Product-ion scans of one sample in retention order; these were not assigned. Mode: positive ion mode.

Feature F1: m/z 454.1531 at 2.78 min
454.1469 = 999
430.4997 = 113
422.1143 = 352
377.0835 = 89
375.1768 = 92
371.0863 = 87
370.0768 = 94
295.3050 = 85
289.1133 = 96
263.1236 = 85
239.0895 = 89
223.1325 = 89
216.0669 = 160
198.0566 = 104
177.0214 = 113
175.9585 = 92
158.9608 = 111
109.0336 = 85

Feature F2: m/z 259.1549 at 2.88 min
259.1536 = 999
257.2578 = 82
257.2233 = 93
257.1362 = 93
244.0945 = 79
228.1213 = 91
220.1013 = 128
219.0982 = 451
211.1501 = 87
207.0540 = 84
186.0927 = 77
171.0615 = 90
144.1758 = 93
141.0173 = 91
138.9898 = 77
130.0714 = 79
122.0965 = 77
91.0543 = 87

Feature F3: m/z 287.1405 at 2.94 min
285.1810 = 764
285.1465 = 776
281.8157 = 658
271.1636 = 999
271.1194 = 634
267.1703 = 670
260.8935 = 634
248.9779 = 623
243.0284 = 623
228.0274 = 634
212.1077 = 682
161.0978 = 682
161.0599 = 776
153.0986 = 611
147.1055 = 787
142.1061 = 634
133.0614 = 611
112.0927 = 611

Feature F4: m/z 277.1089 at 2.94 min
275.1643 = 999
275.1266 = 720
275.0809 = 488
258.1225 = 589
257.0470 = 511
252.1126 = 488
245.0762 = 875
242.1016 = 511
236.0621 = 511
233.1335 = 697
226.1021 = 480
220.0504 = 488
207.8798 = 511
201.0275 = 441
178.8260 = 449
177.0923 = 457
172.0081 = 433
123.0833 = 488

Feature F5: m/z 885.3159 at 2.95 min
456.1519 = 44
455.1500 = 253
454.1455 = 999
423.1231 = 43
422.1223 = 149
370.0896 = 59
338.0669 = 43
279.0816 = 60
261.0729 = 157
216.0622 = 170

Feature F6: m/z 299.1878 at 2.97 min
299.1839 = 999
297.2072 = 91
297.1634 = 125
287.3525 = 105
280.1115 = 97
279.1098 = 93
270.0804 = 93
258.2902 = 95
235.9764 = 98
211.1151 = 116
211.0341 = 129
204.0841 = 89
185.1388 = 114
155.0306 = 93
150.0532 = 93
149.0602 = 211
127.0362 = 93
105.0316 = 179

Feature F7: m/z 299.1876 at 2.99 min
299.1844 = 999
297.2350 = 62
269.1774 = 54
257.1311 = 68
253.2271 = 50
253.1993 = 110
234.0087 = 49
222.1108 = 50
215.9842 = 54
212.1609 = 53
211.1115 = 53
207.0236 = 56
201.0438 = 54
180.9462 = 53
179.0919 = 51
165.0857 = 78
149.0616 = 148
143.0986 = 54

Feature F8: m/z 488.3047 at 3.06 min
488.2978 = 999
471.2836 = 74
470.2826 = 51
450.1559 = 48
413.2675 = 107
407.1017 = 46
369.2177 = 55
368.1668 = 45
339.1297 = 66
256.1601 = 190
255.1566 = 777
255.1156 = 48
253.1417 = 80
224.0664 = 45
175.0041 = 49
160.1146 = 49
143.0881 = 46
67.0870 = 45

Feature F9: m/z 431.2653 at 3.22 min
429.2495 = 999
421.1523 = 203
420.7807 = 211
385.1958 = 238
375.2150 = 222
371.2359 = 222
363.0256 = 215
323.0985 = 195
290.0919 = 199
235.1024 = 254
230.0732 = 222
213.1094 = 203
200.0754 = 222
175.1100 = 203
137.0605 = 207
126.1048 = 195
113.0668 = 191
109.0689 = 195

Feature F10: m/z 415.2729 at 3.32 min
415.2676 = 999
413.2221 = 18
412.2032 = 11
381.1331 = 11
374.2323 = 14
373.2180 = 112
368.0563 = 10
352.0342 = 11
318.0887 = 10
312.3223 = 10
312.0902 = 11
311.3874 = 11
309.1312 = 11
257.1150 = 10
220.8104 = 10
219.0661 = 12
183.1157 = 11
138.0740 = 10

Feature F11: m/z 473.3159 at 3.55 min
473.3091 = 999
465.3742 = 9
432.2626 = 57
431.2635 = 165
430.4504 = 10
429.2002 = 9
419.0643 = 9
417.2451 = 9
387.1714 = 9
385.9193 = 9
317.2027 = 15
295.2231 = 9
291.1305 = 10
264.0931 = 10
211.0201 = 10
195.1045 = 9
174.9121 = 10
137.0609 = 10

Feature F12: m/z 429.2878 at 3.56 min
429.2828 = 999
426.2613 = 98
396.6983 = 96
387.2308 = 207
373.1982 = 92
368.2282 = 92
350.9894 = 111
307.1559 = 100
277.1489 = 102
241.0107 = 100
189.0940 = 109
182.0803 = 107
179.1062 = 105
179.0690 = 107
169.1150 = 98
158.9609 = 102
120.0905 = 123
106.0289 = 98

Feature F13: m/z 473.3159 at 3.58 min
473.3100 = 999
471.2521 = 11
444.9823 = 8
444.0801 = 8
432.2605 = 22
431.2650 = 104
423.3280 = 9
412.2766 = 8
392.7488 = 9
375.2451 = 8
366.4169 = 8
360.9100 = 8
348.3811 = 9
290.1198 = 9
255.1470 = 8
173.0852 = 8
170.1183 = 8
128.0684 = 9

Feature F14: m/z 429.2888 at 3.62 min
429.2835 = 999
412.1866 = 28
405.2220 = 28
388.2336 = 72
387.2381 = 107
376.4536 = 29
365.1675 = 28
348.9934 = 29
345.2594 = 28
330.0724 = 28
316.7410 = 33
284.1635 = 31
275.8246 = 30
224.0902 = 28
221.1711 = 28
171.1161 = 35
157.0969 = 28
109.1042 = 28

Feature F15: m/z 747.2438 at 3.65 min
747.2401 = 999
690.2032 = 157
687.2134 = 233
673.2182 = 236
671.2217 = 270
609.1962 = 160
579.2880 = 194
555.1813 = 228
553.7543 = 147
553.1830 = 296
463.7657 = 142
428.7716 = 142
399.2633 = 142
321.0132 = 136
276.1587 = 244
273.0196 = 139
269.1268 = 134
226.9417 = 152

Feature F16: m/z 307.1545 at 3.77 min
305.1611 = 142
273.1833 = 96
257.1623 = 88
253.1535 = 90
245.1899 = 110
241.1619 = 98
240.1595 = 112
239.1618 = 999
220.0978 = 130
219.1245 = 82
202.9824 = 98
199.1091 = 144
198.9788 = 90
183.1476 = 104
179.1032 = 92
120.8614 = 86
117.0218 = 122
105.0003 = 86

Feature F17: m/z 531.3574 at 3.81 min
528.2994 = 337
490.3068 = 486
489.3048 = 673
487.2709 = 541
420.2176 = 326
372.1613 = 524
361.1469 = 640
360.1671 = 397
359.1518 = 596
319.2827 = 326
319.0998 = 409
317.1062 = 392
271.0977 = 381
241.0944 = 409
239.1651 = 370
227.0243 = 502
226.0303 = 999
193.8581 = 320

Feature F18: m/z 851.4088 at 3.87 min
814.4283 = 40
772.4377 = 41
634.9718 = 41
634.4353 = 52
474.2640 = 43
439.1992 = 102
438.1944 = 309
437.8546 = 45
437.1922 = 999
408.8796 = 61
379.1263 = 42
376.1637 = 41
376.1136 = 42
366.2404 = 56
361.7940 = 40
296.1808 = 45
234.1390 = 52
190.0610 = 48

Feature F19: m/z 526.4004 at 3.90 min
457.2560 = 77
369.2632 = 68
311.2358 = 99
311.1917 = 81
311.1348 = 67
310.2443 = 178
309.1611 = 159
307.2207 = 94
290.2003 = 62
289.0960 = 66
240.1635 = 348
239.1625 = 999
237.9182 = 63
236.0921 = 74
226.0305 = 177
208.1443 = 66
157.1217 = 66
144.1039 = 63

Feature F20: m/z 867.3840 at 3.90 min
456.1884 = 41
455.1659 = 130
454.1734 = 198
453.1646 = 999
437.2006 = 80

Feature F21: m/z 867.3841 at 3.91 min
724.4803 = 43
652.2283 = 41
499.2723 = 40
473.2846 = 43
457.2173 = 42
456.1605 = 68
455.1651 = 195
454.1712 = 353
453.1658 = 999
438.1978 = 53
437.1953 = 46
434.2937 = 40
154.0533 = 40

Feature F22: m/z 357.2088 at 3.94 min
357.2104 = 999
317.1014 = 399
313.1841 = 258
290.2105 = 225
247.1479 = 225
241.0865 = 258
204.0018 = 258
143.9988 = 239
140.0515 = 488
138.0293 = 239
131.0833 = 244
117.0822 = 249
117.0649 = 253
111.1177 = 249
107.0847 = 249
105.0330 = 267
78.9513 = 305
59.0767 = 239

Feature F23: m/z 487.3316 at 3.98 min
487.3253 = 999
476.0345 = 19
452.0285 = 18
446.2819 = 32
445.2812 = 111
395.6998 = 20
379.2043 = 18
377.2180 = 21
358.1353 = 21
331.2378 = 17
313.1469 = 17
302.0818 = 21
282.1441 = 18
274.0990 = 17
215.0388 = 26
198.0269 = 18
185.0327 = 18
160.9908 = 17

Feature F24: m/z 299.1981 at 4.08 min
281.2490 = 78
280.2086 = 69
273.1358 = 70
257.2425 = 206
251.2103 = 78
240.1639 = 100
239.1627 = 999
216.9091 = 81
209.0816 = 72
186.9163 = 92
178.9943 = 72
158.1163 = 66
145.1021 = 73
131.0652 = 70
127.0129 = 67
111.1133 = 72
111.0839 = 70
97.8698 = 72

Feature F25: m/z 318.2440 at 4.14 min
318.2437 = 159
240.1642 = 150
239.1628 = 999
237.1581 = 43
101.0017 = 73

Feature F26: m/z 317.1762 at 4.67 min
317.1716 = 999
315.1900 = 222
256.1662 = 103
253.2456 = 69
244.7945 = 100
241.1093 = 73
240.1640 = 84
239.1575 = 199
237.1852 = 83
237.1515 = 70
237.0963 = 75
224.9997 = 92
203.1131 = 94
164.0316 = 77
158.9607 = 80
143.0904 = 63
140.1300 = 72
109.1021 = 64

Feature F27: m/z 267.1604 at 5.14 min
267.1575 = 999
253.2324 = 53
251.1942 = 52
233.1834 = 85
227.1418 = 53
223.2036 = 106
205.1999 = 55
194.1015 = 51
191.1928 = 64
174.9668 = 67
161.8136 = 67
157.0616 = 53
155.1059 = 227
151.0714 = 59
125.0986 = 78
123.1121 = 60
113.1001 = 57
109.0992 = 55

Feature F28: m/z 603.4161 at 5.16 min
575.8217 = 364
562.3818 = 457
561.3536 = 999
506.3466 = 341
506.1361 = 333
477.1381 = 364
461.4661 = 325
337.2157 = 372
335.8320 = 318
324.9365 = 395
318.2393 = 596
310.1662 = 411
264.2708 = 442
235.0599 = 333
215.1628 = 356
215.1190 = 380
209.0989 = 318
167.1073 = 364

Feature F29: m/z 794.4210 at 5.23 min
720.3754 = 366
719.3838 = 999
691.3711 = 294
672.2922 = 875
656.2985 = 543
600.9573 = 219
576.3076 = 249
499.9493 = 219
461.2442 = 939
439.2718 = 294
356.1619 = 664
339.1371 = 204
318.2517 = 204
288.1867 = 207
220.1669 = 264
205.8309 = 234
164.1084 = 279
161.0856 = 204

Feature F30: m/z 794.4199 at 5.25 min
794.4091 = 999
739.3931 = 26
721.3827 = 34
720.3829 = 58
719.3774 = 129
717.2198 = 29
679.7260 = 23
672.2966 = 68
656.2984 = 27
623.7486 = 27
581.2643 = 31
576.3083 = 31
547.2462 = 27
462.2524 = 38
461.2475 = 49
436.1877 = 27
356.1645 = 35
164.0826 = 24

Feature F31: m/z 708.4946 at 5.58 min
708.4877 = 999
706.4714 = 260
704.1490 = 227
691.4625 = 279
685.9114 = 218
652.3583 = 298
650.2426 = 275
546.2173 = 213
536.3549 = 241
457.2832 = 237
409.2314 = 223
346.2337 = 251
318.2483 = 275
277.2239 = 402
277.1328 = 218
233.1911 = 241
133.0897 = 218
102.0564 = 227

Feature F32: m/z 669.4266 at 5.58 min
669.4205 = 999
667.4995 = 21
562.1176 = 21
540.0666 = 20
440.3300 = 18
418.1322 = 18
413.9753 = 21
379.2901 = 21
290.1671 = 20
246.1046 = 19
244.1220 = 18
242.1275 = 18
226.9532 = 19
199.0861 = 20
164.0421 = 19
135.0830 = 18
130.1553 = 18
119.0894 = 19

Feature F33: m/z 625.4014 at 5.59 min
623.3622 = 937
622.3398 = 999
598.7795 = 752
593.3181 = 604
572.3892 = 567
554.2980 = 629
531.5395 = 592
513.2766 = 616
506.6923 = 592
395.1978 = 703
386.2716 = 654
382.1793 = 555
337.1029 = 579
239.1606 = 579
159.0514 = 666
156.0761 = 555
143.1098 = 555
135.0807 = 592

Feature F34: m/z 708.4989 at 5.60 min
705.4725 = 856
691.4783 = 928
680.6409 = 618
658.8395 = 488
457.2955 = 642
447.2604 = 630
436.9038 = 500
329.2383 = 559
309.1966 = 606
277.2154 = 999
233.1918 = 547
230.9167 = 488
209.1222 = 571
195.0991 = 511
147.1038 = 678
144.0852 = 571
133.1010 = 618
121.0635 = 500

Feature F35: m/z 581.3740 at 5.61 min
581.3664 = 999
578.3116 = 18
550.3450 = 19
545.2817 = 18
501.8471 = 18
490.0269 = 17
435.2356 = 16
361.1631 = 16
336.2261 = 20
332.1658 = 17
328.1986 = 23
316.1995 = 19
254.1112 = 18
243.1212 = 31
225.0119 = 16
215.0881 = 19
186.0874 = 16
169.0916 = 17

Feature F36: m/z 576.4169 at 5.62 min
574.2518 = 547
560.3862 = 649
559.3821 = 999
457.1077 = 427
447.2643 = 683
443.2409 = 615
371.9034 = 401
298.0921 = 367
294.0888 = 427
279.1336 = 384
256.1170 = 376
235.1301 = 384
233.1902 = 419
177.1273 = 401
175.1048 = 436
155.0727 = 401
149.0920 = 410
121.0676 = 478

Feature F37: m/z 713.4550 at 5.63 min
713.4445 = 999
711.8066 = 13
711.0411 = 10
705.6013 = 10
680.1923 = 11
661.7032 = 10
635.4600 = 17
601.0411 = 10
531.7045 = 10
458.2918 = 11
407.7667 = 11
375.2036 = 10
353.2163 = 17
319.2619 = 10
299.1035 = 13
191.1385 = 10
173.0876 = 10
167.1126 = 14

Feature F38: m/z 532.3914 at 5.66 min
532.3839 = 999
516.3574 = 283
515.4144 = 157
515.3600 = 915
496.1396 = 94
404.2476 = 126
403.2332 = 266
307.1598 = 95
303.2336 = 197
277.2131 = 146
233.1891 = 174
209.1145 = 128
204.9130 = 91
177.1329 = 149
177.1118 = 120
175.1545 = 95
156.0786 = 98
133.0855 = 91

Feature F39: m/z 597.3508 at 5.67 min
581.4336 = 633
553.5254 = 690
553.2444 = 605
489.7325 = 915
424.2549 = 704
405.2711 = 999
365.2140 = 704
361.2502 = 577
361.1292 = 704
347.1747 = 633
343.1334 = 675
309.2352 = 619
237.1490 = 591
233.1267 = 704
207.0467 = 647
203.0710 = 675
192.9479 = 563
109.1024 = 661

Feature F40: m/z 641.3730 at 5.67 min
641.3645 = 999
598.3366 = 149
572.3704 = 84
530.3153 = 102
528.0628 = 84
505.3270 = 86
462.2630 = 84
427.2074 = 112
388.1829 = 84
361.2275 = 95
358.0948 = 89
343.1482 = 86
318.2524 = 80
267.1326 = 80
226.9569 = 86
214.2591 = 82
209.1338 = 88
161.1239 = 95

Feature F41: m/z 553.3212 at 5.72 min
553.3140 = 999
551.0557 = 50
550.0010 = 59
511.2976 = 58
509.2791 = 60
508.8315 = 54
339.1304 = 50
333.6842 = 47
277.3049 = 51
247.0359 = 50
225.9625 = 71
215.1631 = 55
198.1017 = 46
153.1313 = 60
153.0132 = 44
152.8310 = 50
122.0989 = 44
109.0650 = 48

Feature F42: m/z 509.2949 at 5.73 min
506.3736 = 637
452.3079 = 529
446.3307 = 500
413.1976 = 500
371.1515 = 490
365.1487 = 549
339.1848 = 470
330.1485 = 509
277.1613 = 999
265.0804 = 568
250.1672 = 470
250.1295 = 470
233.0686 = 558
228.2566 = 549
224.1976 = 597
212.1432 = 500
156.1405 = 470
121.1045 = 587

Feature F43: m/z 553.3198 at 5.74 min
553.3136 = 999
551.3191 = 89
528.8167 = 77
527.5040 = 92
510.2837 = 150
509.2755 = 155
495.7354 = 69
494.2388 = 83
421.2343 = 101
380.7406 = 69
375.0303 = 72
351.1794 = 71
285.1273 = 78
234.0571 = 69
233.0838 = 120
211.1183 = 83
202.0651 = 71
153.0302 = 78

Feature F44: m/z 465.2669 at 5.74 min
465.2608 = 999
454.4733 = 44
423.0048 = 41
421.2328 = 56
407.1676 = 34
351.8884 = 37
289.1514 = 37
281.1510 = 54
278.1587 = 33
277.1468 = 71
276.1656 = 41
275.0950 = 39
267.1661 = 50
263.1248 = 38
255.1418 = 67
245.1226 = 60
175.0673 = 40
149.1309 = 37

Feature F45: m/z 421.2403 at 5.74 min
421.2348 = 999
419.2340 = 69
375.7591 = 61
362.0293 = 71
353.1258 = 276
344.3542 = 60
267.1680 = 60
263.1365 = 63
255.1528 = 93
245.1234 = 60
242.1365 = 69
234.1271 = 75
233.1293 = 296
207.0444 = 99
191.0395 = 69
176.0509 = 63
163.0340 = 67
138.0879 = 61

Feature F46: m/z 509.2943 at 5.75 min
509.2869 = 999
507.5517 = 44
507.3018 = 54
487.7954 = 36
469.2888 = 36
465.2469 = 159
446.3400 = 40
446.1910 = 38
351.1799 = 40
295.1031 = 35
279.1966 = 47
263.1234 = 39
233.1717 = 36
233.0697 = 38
227.1183 = 44
215.0663 = 55
203.0705 = 39
166.1643 = 44

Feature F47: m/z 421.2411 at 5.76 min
421.2362 = 999
395.2088 = 29
354.1317 = 48
347.4001 = 30
335.1902 = 29
333.1747 = 32
320.9093 = 28
303.2025 = 32
255.1336 = 33
242.1334 = 75
233.1329 = 86
233.0766 = 29
228.1242 = 28
195.1181 = 33
153.1335 = 30
141.1851 = 29
115.0901 = 29
104.9984 = 33

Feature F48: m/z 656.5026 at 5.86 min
654.4006 = 607
610.2631 = 338
580.6698 = 407
571.2130 = 369
444.8974 = 400
412.3646 = 369
362.9424 = 453
362.2262 = 423
361.2316 = 999
331.2679 = 338
320.2076 = 346
301.2064 = 338
243.0820 = 353
224.1409 = 377
179.0023 = 361
158.9645 = 369
157.1247 = 377
121.1023 = 484

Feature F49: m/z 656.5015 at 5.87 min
639.4536 = 702
631.9819 = 450
612.0241 = 387
610.3660 = 432
499.7312 = 396
470.7170 = 639
390.3062 = 477
362.2321 = 459
361.2301 = 999
318.2459 = 531
273.2132 = 387
232.1245 = 441
205.0920 = 450
160.0818 = 504
147.1228 = 396
139.0719 = 414
110.9560 = 603
94.0371 = 450

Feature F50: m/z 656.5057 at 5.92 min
654.3651 = 372
641.7962 = 436
593.0845 = 472
526.3025 = 463
523.8854 = 436
512.7935 = 372
502.0699 = 418
362.2432 = 736
361.2299 = 999
357.2209 = 481
336.9563 = 381
328.2130 = 381
320.1470 = 400
286.3148 = 372
272.0894 = 400
197.1333 = 418
179.1035 = 381
89.0185 = 536

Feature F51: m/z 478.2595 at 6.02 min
478.2572 = 373
476.3123 = 92
476.2533 = 999
475.8182 = 74
475.3703 = 71
465.1986 = 85
460.3009 = 80
419.1380 = 69
407.2686 = 81
379.2242 = 73
376.1764 = 78
356.2930 = 71
352.2399 = 74
253.2050 = 74
251.9967 = 71
247.1704 = 69
231.2767 = 86
173.1610 = 71

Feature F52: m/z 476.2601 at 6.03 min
476.2544 = 999
407.2775 = 85
399.8363 = 97
368.0910 = 90
359.8103 = 87
344.2291 = 71
339.1633 = 89
318.7957 = 73
261.1230 = 92
258.1310 = 73
256.1714 = 85
254.0956 = 84
242.1461 = 66
207.1268 = 77
207.0580 = 77
186.0659 = 66
121.0697 = 70
81.8693 = 97

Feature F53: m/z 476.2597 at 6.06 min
476.2525 = 999
459.2111 = 45
441.2812 = 39
396.0673 = 44
362.2254 = 39
314.0014 = 44
299.1748 = 42
281.1649 = 41
280.1281 = 41
277.1415 = 45
244.8502 = 38
226.9530 = 39
226.0993 = 38
222.1011 = 45
221.1353 = 38
219.0979 = 36
214.1214 = 37
187.0710 = 38

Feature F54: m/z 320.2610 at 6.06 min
318.2355 = 999
318.2104 = 810
309.7416 = 400
303.1639 = 444
274.2105 = 411
265.8548 = 411
244.2122 = 400
236.8784 = 555
216.1414 = 433
213.1527 = 555
199.1275 = 444
171.1133 = 388
163.1074 = 411
156.9694 = 555
153.0200 = 533
149.1014 = 477
120.0858 = 610
99.9399 = 522

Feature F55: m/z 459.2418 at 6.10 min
457.2718 = 300
456.2759 = 140
401.2107 = 180
400.2142 = 441
399.2150 = 999
389.2345 = 112
339.1931 = 590
328.1920 = 100
311.1953 = 206
281.1726 = 100
260.1817 = 100
239.2100 = 100
204.1786 = 153
198.1046 = 99
179.0991 = 154
141.9495 = 126
114.0679 = 106
107.0879 = 147

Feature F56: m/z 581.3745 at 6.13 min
581.3665 = 999
535.9214 = 67
494.4077 = 70
474.9374 = 70
404.2020 = 76
339.1524 = 69
309.1721 = 67
246.1109 = 72
243.0855 = 77
224.2039 = 85
199.1002 = 69
185.0980 = 66
174.1051 = 73
172.0419 = 66
159.1176 = 66
151.1112 = 73
121.0653 = 69
107.0850 = 70

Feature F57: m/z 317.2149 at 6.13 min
317.2109 = 999
306.2117 = 387
301.2173 = 540
299.2026 = 489
280.2590 = 469
241.1227 = 489
239.1776 = 428
198.0821 = 377
185.1034 = 408
178.1648 = 683
157.1022 = 500
133.1034 = 530
117.0609 = 408
105.0730 = 296
97.0624 = 387
89.0093 = 367

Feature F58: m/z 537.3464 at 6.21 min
535.2943 = 999
499.4241 = 567
466.2799 = 567
449.6743 = 580
441.2692 = 592
419.2430 = 518
405.2540 = 518
401.6562 = 604
390.3140 = 641
331.1651 = 715
287.1469 = 567
265.8421 = 592
250.0978 = 555
244.0508 = 555
227.1332 = 616
202.0423 = 604
191.1464 = 641
169.0293 = 567

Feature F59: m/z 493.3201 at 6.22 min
493.3133 = 999
480.2257 = 31
446.6837 = 27
412.9026 = 27
390.3185 = 29
385.1495 = 31
382.1808 = 26
381.1774 = 35
345.3745 = 27
285.1577 = 32
259.1199 = 30
243.1225 = 42
227.1276 = 31
198.8530 = 32
183.0589 = 26
173.0431 = 26
154.0685 = 26
101.0815 = 34

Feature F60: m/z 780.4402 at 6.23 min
780.4315 = 999
776.4492 = 95
729.4675 = 105
722.9138 = 92
651.4121 = 92
563.0897 = 125
478.3478 = 109
361.2120 = 99
320.2612 = 103
301.1382 = 97
295.1137 = 95
288.9185 = 183
283.1683 = 92
258.9053 = 117
226.9567 = 103
155.0706 = 88
149.0605 = 103
135.1223 = 97

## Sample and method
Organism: Cyanobacteria
Mass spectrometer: maXis
Method: maXis instrument
Study: Cyanobacterial collection Plate31
Accession: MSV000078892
